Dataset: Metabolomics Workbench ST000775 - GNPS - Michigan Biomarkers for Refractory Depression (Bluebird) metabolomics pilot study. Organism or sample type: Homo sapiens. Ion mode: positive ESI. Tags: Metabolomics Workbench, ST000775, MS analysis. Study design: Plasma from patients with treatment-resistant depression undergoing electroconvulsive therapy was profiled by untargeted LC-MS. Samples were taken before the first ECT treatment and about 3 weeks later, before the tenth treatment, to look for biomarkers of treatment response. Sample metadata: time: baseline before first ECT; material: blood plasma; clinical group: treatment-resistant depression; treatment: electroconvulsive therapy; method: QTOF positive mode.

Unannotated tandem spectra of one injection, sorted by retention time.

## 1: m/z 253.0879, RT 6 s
195.035, 100; 116.968, 64; 59.063, 35; 253.089, 14; 134.978, 5; 88.938, 3; 114.953, 2; 152.987, 2

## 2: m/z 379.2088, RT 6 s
214.953, 100; 149.023, 37; 256.968, 35; 258.948, 30; 257.002, 25; 154.933, 24; 196.941, 21; 232.972, 19; 276.970, 18; 258.977, 15; 172.940, 12; 280.105, 12; 258.969, 11; 279.084, 9; 232.957, 9; 296.954, 9; 98.978, 8; 280.086, 7; 318.960, 6; 214.991, 6; 198.961, 5; 260.971, 5; 145.905, 5; 71.090, 5; 299.004, 4; 275.014, 4; 142.944, 4; 249.075, 4

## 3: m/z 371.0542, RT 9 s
195.034, 100; 59.062, 90; 116.968, 60; 268.945, 19; 232.983, 17; 354.217, 15; 354.231, 15; 312.343, 15; 129.052, 13; 310.959, 11; 353.056, 9; 159.012, 8; 268.269, 8; 128.952, 7; 204.908, 7; 192.894, 7; 147.064, 6; 329.006, 6; 329.021, 6; 354.197, 3; 310.985, 3; 311.047, 3; 310.167, 3; 184.875, 2

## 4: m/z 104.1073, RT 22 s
104.105, 100; 60.081, 25; 58.065, 22; 59.074, 2

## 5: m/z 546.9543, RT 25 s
292.874, 100; 448.811, 50; 112.896, 48; 268.830, 33; 546.955, 32; 136.940, 27; 300.947, 26; 284.972, 22; 464.953, 17; 218.944, 15; 382.950, 11; 202.969, 10; 464.786, 9; 308.851, 9; 284.805, 7; 366.806, 6; 448.968, 6; 234.917, 6; 390.853, 5; 276.902, 5; 448.991, 5; 316.918, 4; 472.854, 3; 210.874, 3; 366.978, 3; 310.850, 2; 332.895, 2; 120.966, 2

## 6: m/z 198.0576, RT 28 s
180.048, 100; 198.061, 65; 137.948, 38; 165.024, 24; 181.055, 15; 136.019, 14; 150.089, 14; 165.034, 12; 166.039, 12; 114.897, 11; 135.071, 10; 166.030, 9; 109.100, 9; 136.945, 9; 163.047, 6; 145.051, 6; 138.039, 4; 136.030, 4; 180.103, 3; 69.040, 3; 134.062, 3

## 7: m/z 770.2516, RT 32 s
425.135, 100; 384.079, 13; 770.252, 10; 377.260, 5; 376.261, 3

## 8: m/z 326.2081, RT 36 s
326.212, 100; 291.185, 14; 266.149, 10; 309.221, 8; 227.176, 5; 309.264, 4; 206.152, 3; 222.901, 3; 248.992, 2; 88.078, 2; 249.258, 1; 245.200, 1

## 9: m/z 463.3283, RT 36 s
376.260, 100; 463.328, 85; 88.078, 12; 302.186, 4; 292.202, 2

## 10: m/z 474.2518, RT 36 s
474.258, 100; 414.206, 18; 59.063, 12; 88.077, 10; 387.187, 4; 376.263, 2; 60.067, 1; 279.236, 1; 457.357, 1; 105.073, 1; 456.218, 1; 439.337, 1; 457.316, 1; 421.334, 1

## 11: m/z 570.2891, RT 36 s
570.286, 100; 195.037, 100; 116.968, 14; 376.256, 4; 134.980, 2

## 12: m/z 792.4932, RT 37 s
416.216, 100; 417.218, 79; 415.218, 32; 414.218, 14; 398.243, 3

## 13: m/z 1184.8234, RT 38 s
434.312, 100; 809.563, 34; 1184.817, 17

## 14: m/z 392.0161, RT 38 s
332.046, 100; 376.262, 66; 375.247, 30; 288.057, 15; 331.042, 14; 270.050, 13; 288.074, 10; 149.025, 10; 252.032, 8; 208.046, 8; 331.055, 8; 302.192, 7; 182.013, 7; 207.045, 5; 195.034, 5; 250.183, 5; 150.029, 4; 271.037, 4; 313.228, 4; 226.061, 4; 183.043, 4; 357.242, 4; 339.236, 3; 181.072, 3; 154.044, 3; 251.046, 3; 225.054, 3; 182.075, 3

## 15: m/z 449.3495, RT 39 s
449.347, 100; 376.257, 25; 74.098, 13; 335.214, 4; 414.292, 3; 195.036, 3; 432.312, 2; 389.177, 2; 329.061, 2; 432.192, 2; 389.212, 1; 59.062, 1; 431.292, 1; 303.126, 1; 293.189, 1; 261.130, 1; 214.953, 1; 389.089, 1; 73.078, 1

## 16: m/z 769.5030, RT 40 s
376.261, 100; 377.264, 96; 394.291, 58; 393.287, 55; 752.514, 19

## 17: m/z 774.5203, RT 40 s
399.245, 100; 398.242, 100

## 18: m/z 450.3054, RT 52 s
450.307, 100; 433.152, 16; 409.179, 14; 394.087, 11; 433.205, 10; 59.063, 9; 433.304, 7; 432.875, 6; 391.167, 6; 256.018, 6; 195.034, 6; 389.980, 6; 337.020, 5; 415.275, 5; 415.314, 4; 349.144, 3; 397.310, 3; 393.083, 3; 392.252, 3; 433.339, 3; 338.024, 3; 414.361, 3; 390.348, 3; 195.052, 3; 367.143, 3; 415.228, 3; 413.963, 2; 404.357, 2

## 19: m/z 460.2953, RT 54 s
363.311, 100; 460.298, 28; 380.336, 28; 389.346, 12; 195.121, 8; 133.085, 7; 443.308, 6; 443.260, 4; 89.061, 4; 407.286, 3; 407.306, 3; 119.085, 3; 425.351, 3; 425.373, 2; 407.355, 2; 177.118, 2; 379.362, 2

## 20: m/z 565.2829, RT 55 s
565.282, 100; 509.215, 16; 371.054, 14; 59.063, 6; 195.036, 5; 505.319, 4; 451.170, 2; 487.298, 1; 449.155, 1; 311.014, 1; 329.010, 1; 386.303, 1; 563.474, 1; 504.283, 1; 463.003, 1; 357.124, 1

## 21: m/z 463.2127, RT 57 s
463.210, 100; 376.262, 31; 59.063, 22; 381.109, 10; 403.133, 7; 445.331, 6; 365.124, 6; 427.340, 6; 88.079, 3; 342.948, 3; 296.981, 3; 376.284, 3; 446.116, 2; 403.007, 2; 116.969, 1; 195.035, 1

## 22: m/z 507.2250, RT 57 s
451.171, 100; 195.035, 85; 472.345, 47; 358.964, 33; 365.131, 25; 331.120, 16; 116.963, 14; 451.149, 14; 409.155, 9

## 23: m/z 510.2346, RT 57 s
493.214, 100; 451.174, 85; 395.099, 66; 331.133, 30; 493.388, 26; 433.148, 23; 457.360, 22; 387.197, 20; 430.314, 19; 377.104, 15; 439.350, 14; 510.237, 9; 175.021, 7; 430.340, 5; 429.328, 5; 345.262, 5; 339.049, 5; 330.014, 5; 234.917, 4; 439.377, 3; 377.079, 3

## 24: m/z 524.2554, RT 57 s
451.163, 100; 395.103, 24; 331.129, 12; 524.252, 10; 433.156, 9; 387.192, 7; 377.096, 7; 507.224, 6; 339.040, 2; 175.015, 2; 321.030, 2

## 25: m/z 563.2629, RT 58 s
563.269, 100; 59.062, 11; 503.310, 8; 195.035, 7; 116.977, 2; 503.346, 1; 503.235, 1; 381.105, 1; 339.971, 1; 546.371, 1; 519.095, 1; 502.822, 1; 503.012, 1; 441.143, 1; 441.300, 1; 116.965, 1; 346.025, 1; 545.314, 1

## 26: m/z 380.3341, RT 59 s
346.003, 100; 302.018, 71; 251.044, 51; 346.025, 46; 195.122, 33; 363.323, 31; 260.957, 24; 363.273, 22; 298.183, 20; 149.025, 18; 363.172, 17; 363.051, 17; 195.033, 12; 345.301, 11; 280.100, 10; 258.027, 9; 89.060, 8; 363.022, 6; 327.227, 5; 112.097, 3; 85.097, 3

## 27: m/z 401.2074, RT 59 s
401.203, 100; 59.062, 58; 296.954, 13; 356.163, 4; 240.137, 4; 289.069, 3; 343.289, 2; 312.185, 2

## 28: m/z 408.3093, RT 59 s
355.255, 100; 390.311, 86; 391.305, 74; 345.278, 72; 331.267, 62; 327.273, 62; 391.329, 62; 391.294, 60; 373.268, 58; 295.250, 56; 285.261, 53; 149.020, 53; 313.255, 50; 391.081, 43; 269.045, 41; 331.053, 34; 309.145, 33; 331.247, 31; 373.260, 30; 215.146, 27; 187.147, 26; 391.269, 25; 309.036, 25; 145.098, 24; 59.059, 22; 247.164, 20; 233.231, 19; 373.290, 18

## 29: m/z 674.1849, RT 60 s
614.178, 100; 616.176, 62; 559.145, 6; 555.162, 5; 615.193, 4; 557.156, 4; 570.172, 4; 498.150, 3; 617.279, 3; 577.367, 3; 570.190, 3; 638.159, 3; 577.423, 2; 577.339, 2

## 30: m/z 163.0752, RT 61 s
77.040, 100; 105.033, 99; 163.072, 78; 105.043, 39; 89.062, 24; 120.079, 12; 147.080, 9; 62.074, 9; 119.085, 4

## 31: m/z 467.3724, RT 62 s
413.338, 100; 467.379, 95; 431.352, 72; 449.354, 70; 347.155, 35; 431.323, 31; 403.362, 30; 201.164, 21; 195.115, 21; 407.217, 20; 406.992, 20; 389.333, 20; 167.141, 13; 450.162, 11; 449.375, 11; 403.325, 10; 403.345, 10; 333.279, 9; 59.066, 6; 315.240, 4; 261.218, 4; 215.200, 4; 195.048, 4; 100.111, 3

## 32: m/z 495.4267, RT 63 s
184.074, 100; 185.075, 21; 477.317, 20; 195.038, 18; 365.135, 12; 442.346, 11; 124.998, 9; 374.993, 9; 486.830, 8; 478.367, 8; 435.324, 7; 59.062, 7; 59.069, 5; 60.085, 2

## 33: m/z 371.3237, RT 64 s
268.264, 100; 59.062, 27; 116.968, 11; 195.036, 10; 315.134, 10; 268.949, 5; 232.985, 5; 175.013, 4; 175.018, 4; 259.065, 3; 259.084, 3; 231.089, 3; 129.054, 2; 295.006, 2

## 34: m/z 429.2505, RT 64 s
429.250, 100; 268.268, 39; 383.322, 33; 371.329, 18; 59.062, 12; 371.060, 11; 265.153, 8; 368.992, 7; 249.166, 7; 369.250, 5; 165.086, 5; 371.344, 4; 420.780, 4; 369.005, 4; 309.199, 3; 155.108, 2; 57.071, 2; 420.794, 2; 309.220, 2; 268.953, 2; 267.185, 2; 195.042, 1; 116.968, 1

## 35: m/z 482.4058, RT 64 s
447.342, 100; 429.343, 62; 465.356, 56; 482.404, 50; 283.174, 33; 279.239, 26; 411.315, 25; 419.361, 23; 387.326, 23; 465.382, 22; 383.322, 21; 305.259, 16; 401.341, 16; 411.340, 15; 385.317, 12; 195.036, 12; 133.086, 11; 315.251, 10; 331.265, 9; 283.194, 6; 385.292, 6; 227.199, 6; 223.168, 6; 184.073, 6; 93.073, 6; 182.055, 6; 177.113, 6; 465.142, 5

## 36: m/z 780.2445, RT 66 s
586.217, 100; 568.207, 69; 422.166, 36; 780.247, 13; 762.237, 8; 440.171, 6; 278.074, 5; 292.089, 3; 618.179, 3; 524.219, 3; 440.193, 3

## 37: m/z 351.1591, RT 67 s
193.067, 100; 277.087, 66; 259.074, 44; 233.061, 35; 231.081, 19; 116.968, 14; 221.091, 9; 232.976, 6; 146.875, 5; 133.023, 5; 235.106, 3; 232.997, 3; 203.090, 3

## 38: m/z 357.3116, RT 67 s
59.063, 100; 357.308, 62; 340.232, 30; 340.349, 17; 284.122, 9; 195.046, 8; 88.076, 5; 195.911, 5; 146.104, 4

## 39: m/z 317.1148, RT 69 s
317.117, 100; 282.252, 33; 256.962, 32; 274.964, 8; 246.223, 8; 264.239, 7; 196.956, 5; 229.043, 5; 86.100, 4; 300.257, 4; 95.087, 3; 196.925, 3; 300.268, 3; 154.931, 3; 299.259, 2; 289.737, 2; 244.065, 1; 57.071, 1

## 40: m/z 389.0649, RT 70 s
195.036, 100; 116.968, 34; 371.054, 20; 389.060, 9; 134.979, 4; 329.011, 3; 152.991, 2

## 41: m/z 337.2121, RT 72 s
59.063, 100; 337.210, 18; 279.092, 7; 279.106, 6; 277.045, 6; 319.279, 5; 276.956, 4; 277.022, 3; 174.956, 3; 137.096, 3; 98.977, 2

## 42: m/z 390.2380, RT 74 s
390.239, 100; 196.039, 30; 306.185, 29; 195.034, 29; 116.966, 12; 372.055, 7; 372.072, 7; 57.074, 6; 117.975, 5; 134.977, 4; 222.128, 4; 355.277, 3; 331.041, 2; 373.279, 2; 147.118, 1; 117.991, 1; 152.986, 1; 271.942, 1; 245.229, 1; 118.955, 1; 362.250, 1; 134.996, 1; 59.064, 1; 291.168, 1

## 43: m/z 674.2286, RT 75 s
616.173, 100; 614.178, 68; 674.225, 11; 557.165, 7; 614.296, 4; 555.153, 3; 657.317, 3

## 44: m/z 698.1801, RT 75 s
638.154, 100; 698.178, 56; 656.164, 31; 594.167, 24; 521.137, 21; 616.167, 9; 656.224, 3; 612.164, 3; 535.157, 3

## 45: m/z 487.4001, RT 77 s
434.365, 100; 427.009, 83; 406.378, 81; 451.381, 68; 383.007, 63; 434.400, 50; 427.029, 50; 416.357, 49; 392.348, 48; 195.039, 39; 470.405, 35; 100.108, 32; 281.249, 27

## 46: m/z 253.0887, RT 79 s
195.037, 100; 116.968, 79; 59.063, 42; 253.088, 12; 134.979, 6; 88.937, 3; 152.990, 3; 114.952, 3

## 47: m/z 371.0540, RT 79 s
371.057, 100; 195.035, 91; 159.018, 88; 116.970, 59; 215.086, 42; 329.017, 31; 268.942, 26; 59.062, 24; 311.002, 23; 354.023, 11; 268.273, 9; 354.237, 8; 147.123, 7; 232.982, 7; 118.981, 6; 183.047, 6; 152.990, 5; 329.007, 5; 71.049, 5; 57.073, 4; 95.052, 4; 134.977, 3; 83.048, 3; 318.277, 3; 184.858, 2; 165.032, 2

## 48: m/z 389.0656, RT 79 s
195.036, 100; 116.969, 29; 371.055, 21; 389.062, 7; 134.978, 4; 152.989, 2

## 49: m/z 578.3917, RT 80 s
520.340, 100; 578.396, 13; 184.073, 13; 502.331, 5

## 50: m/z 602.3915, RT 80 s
544.341, 100; 184.074, 11; 602.389, 9; 526.328, 5; 104.108, 3

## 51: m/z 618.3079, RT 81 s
618.305, 100; 558.285, 20; 502.263, 9; 319.193, 6; 424.337, 6; 455.184, 6; 104.106, 5; 499.215, 4; 559.185, 4; 559.158, 3; 443.185, 3; 500.157, 2; 439.196, 2; 162.945, 1; 282.044, 1; 236.984, 1; 296.079, 1; 616.170, 1; 558.178, 1; 542.313, 1; 278.043, 1; 557.180, 1; 502.336, 1; 337.201, 1; 319.217, 1; 473.193, 1
